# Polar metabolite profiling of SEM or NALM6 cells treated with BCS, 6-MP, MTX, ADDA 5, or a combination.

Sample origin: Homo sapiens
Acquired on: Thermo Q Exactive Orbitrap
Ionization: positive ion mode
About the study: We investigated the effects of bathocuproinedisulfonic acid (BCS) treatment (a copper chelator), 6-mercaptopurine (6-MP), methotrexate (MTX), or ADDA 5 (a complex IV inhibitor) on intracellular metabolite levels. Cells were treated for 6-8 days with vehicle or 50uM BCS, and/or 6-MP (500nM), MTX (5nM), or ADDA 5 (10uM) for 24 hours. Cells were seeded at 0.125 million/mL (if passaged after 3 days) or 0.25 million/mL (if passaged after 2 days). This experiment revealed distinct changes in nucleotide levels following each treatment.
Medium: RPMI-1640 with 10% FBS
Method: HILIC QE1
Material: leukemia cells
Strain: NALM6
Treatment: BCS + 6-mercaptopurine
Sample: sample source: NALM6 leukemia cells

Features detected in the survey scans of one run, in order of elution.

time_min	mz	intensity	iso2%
10.03	226.055	2.1e5	-
10.03	180.050	1.1e5	-
10.03	286.055	1.0e5	-
10.03	450.135	6.7e4	-
10.03	227.102	6.6e4	-
10.03	160.097	6.4e4	-
10.03	135.101	5.9e4	-
10.06	405.009	7.1e5	-
10.06	476.033	1.4e5	-
10.06	197.055	7.2e4	-
10.06	463.119	6.7e4	-
10.06	261.061	6.2e4	-
10.06	433.330	5.5e4	-
10.06	454.118	5.4e4	-
10.08	291.129	5.4e5	-
10.08	334.076	4.0e5	-
10.08	584.088	3.2e5	-
10.08	458.022	1.0e5	-
10.08	212.065	8.8e4	-
10.08	227.066	7.2e4	-
10.08	337.106	7.1e4	-
10.08	311.107	5.6e4	-
10.11	333.092	3.8e5	-
10.11	470.114	1.2e5	-
10.11	452.103	9.4e4	-
10.11	358.086	8.3e4	-
10.11	479.114	8.0e4	-
10.11	244.045	6.2e4	-
10.11	216.050	5.6e4	-
10.11	503.230	5.3e4	-
10.14	317.061	4.9e5	-
10.14	236.124	4.1e5	-
10.14	422.035	2.4e5	-
10.14	570.998	1.2e5	-
10.14	561.921	1.0e5	-
10.14	109.076	9.2e4	-
10.14	311.054	8.9e4	-
10.14	602.949	7.8e4	-
10.14	233.065	7.1e4	-
10.14	426.991	6.9e4	-
10.14	376.087	6.8e4	-
10.14	345.056	6.8e4	-
10.14	128.070	6.5e4	-
10.14	290.268	5.8e4	-
10.14	75.100	5.7e4	-
10.14	522.251	5.5e4	-
10.14	157.097	5.2e4	-
10.14	151.096	4.8e4	-
10.17	364.065	5.9e5	-
10.17	274.055	3.8e5	-
10.17	529.986	3.0e5	-
10.17	428.036	2.2e5	-
10.17	316.066	1.1e5	-
10.17	165.051	1.0e5	-
10.17	746.098	8.8e4	-
10.17	283.078	7.3e4	-
10.17	135.055	6.8e4	-
10.17	445.177	5.8e4	-
10.19	124.082	4.6e5	-
10.19	335.071	4.0e5	-
10.19	195.977	2.7e5	-
10.19	348.070	1.9e5	-
10.19	178.950	1.9e5	-
10.19	407.129	1.8e5	-
10.19	303.047	1.7e5	-
10.19	152.056	1.4e5	-
10.19	123.079	1.4e5	-
10.19	355.098	1.4e5	-
10.19	219.977	1.4e5	-
10.19	387.064	1.1e5	-
10.19	131.085	7.4e4	-
10.19	386.047	6.9e4	-
10.19	276.195	6.5e4	-
10.19	415.008	6.1e4	-
10.19	149.082	6.0e4	-
10.19	436.222	5.9e4	-
10.19	170.117	5.9e4	-
10.19	99.055	5.8e4	-
10.19	172.141	5.3e4	-
10.19	378.102	5.1e4	-
10.22	403.145	2.4e5	-
10.22	207.061	1.8e5	-
10.22	200.932	1.3e5	-
10.22	116.107	5.8e4	-
10.22	150.026	5.1e4	-
10.22	170.081	4.8e4	-
10.25	88.039	1.9e5	-
10.25	680.479	5.2e4	-
10.25	192.076	5.1e4	-
10.27	116.034	1.3e5	-
10.27	280.114	8.6e4	-
10.27	385.108	6.0e4	-
10.27	213.159	5.2e4	-
10.27	429.037	4.6e4	-
10.30	159.040	5.2e5	-
10.30	359.069	3.3e5	-
10.30	272.076	8.9e4	-
10.30	569.009	8.5e4	-
10.30	221.014	6.5e4	-
10.30	74.023	5.6e4	-
10.33	247.056	8.3e5	-
10.33	391.044	2.4e5	-
10.33	251.087	1.8e5	-
10.33	370.097	1.6e5	-
10.33	334.087	1.6e5	-
10.33	156.029	1.5e5	-
10.33	382.109	1.1e5	-
10.33	283.018	9.4e4	-
10.33	168.029	8.4e4	-
10.33	394.109	7.3e4	-
10.33	497.125	6.5e4	-
10.33	215.006	6.3e4	-
10.33	112.075	5.8e4	-
10.33	330.336	5.6e4	-
10.33	211.035	5.6e4	-
10.33	354.227	5.6e4	-
10.33	342.081	5.3e4	-
10.33	234.077	4.9e4	-
10.36	548.228	6.6e4	-
10.36	525.280	4.4e4	-
10.36	466.130	4.4e4	-
10.38	375.114	3.8e5	-
10.38	269.037	9.2e4	-
10.38	446.034	5.0e4	-
10.38	507.260	4.8e4	-
10.38	142.122	3.8e4	-
10.41	365.069	1.8e5	-
10.41	307.065	9.7e4	-
10.41	441.079	9.6e4	-
10.41	328.077	7.2e4	-
10.44	277.103	4.4e5	-
10.44	360.113	1.2e5	-
10.44	722.509	7.4e4	-
10.44	356.082	5.2e4	-
10.49	230.027	2.0e5	-
10.49	388.048	8.4e4	-
10.49	495.109	7.5e4	-
10.49	243.074	6.4e4	-
10.49	462.087	6.0e4	-
10.49	329.045	5.6e4	-
10.49	131.085	5.5e4	-
10.49	330.029	5.5e4	-
10.49	205.060	5.3e4	-
10.49	365.025	5.0e4	-
10.49	152.082	4.5e4	-
10.49	143.154	4.3e4	-
10.49	100.039	4.0e4	-
10.52	181.008	3.4e5	-
10.52	361.087	1.5e5	-
10.52	136.112	7.9e4	-
10.52	412.389	6.5e4	-
10.52	428.384	6.3e4	-
10.52	234.148	5.9e4	-
10.52	143.039	5.7e4	-
10.52	337.031	4.9e4	-
10.55	251.027	1.8e5	-
10.55	183.040	1.2e5	-
10.55	379.098	9.7e4	-
10.55	513.120	8.3e4	-
10.55	290.145	8.1e4	-
10.55	116.107	6.2e4	-
10.55	452.121	6.0e4	-
10.55	137.065	5.6e4	-
10.55	432.076	5.3e4	-
10.55	156.138	5.2e4	-
10.55	238.089	5.0e4	-
10.55	150.026	4.7e4	-
10.55	301.066	4.6e4	-
10.55	384.076	4.3e4	-
10.55	190.107	4.1e4	-
10.57	246.001	8.8e4	-
10.57	482.996	6.7e4	-
10.57	196.982	6.5e4	-
10.57	420.318	5.2e4	-
10.57	237.196	4.8e4	-
10.57	312.126	4.8e4	-
10.60	180.044	6.7e4	-
10.60	393.290	6.0e4	-
10.60	172.141	5.0e4	-
10.60	368.070	4.5e4	-
10.60	118.065	4.0e4	-
10.63	451.119	3.0e5	-
10.63	242.641	2.7e5	-
10.63	189.050	1.2e5	-
10.63	404.024	9.5e4	-
10.63	484.276	9.2e4	-
10.63	344.060	7.7e4	-
10.63	337.135	7.0e4	-
10.63	88.112	6.0e4	-
10.63	176.139	6.0e4	-
10.63	363.053	4.2e4	-
10.63	345.056	4.2e4	-
10.65	346.087	7.9e5	7
10.65	347.072	7.6e5	-
10.65	206.113	6.2e5	-
10.65	190.034	4.4e5	-
10.65	124.082	4.1e5	-
10.65	124.083	3.5e5	-
10.65	124.092	3.4e5	-
10.65	208.045	3.0e5	-
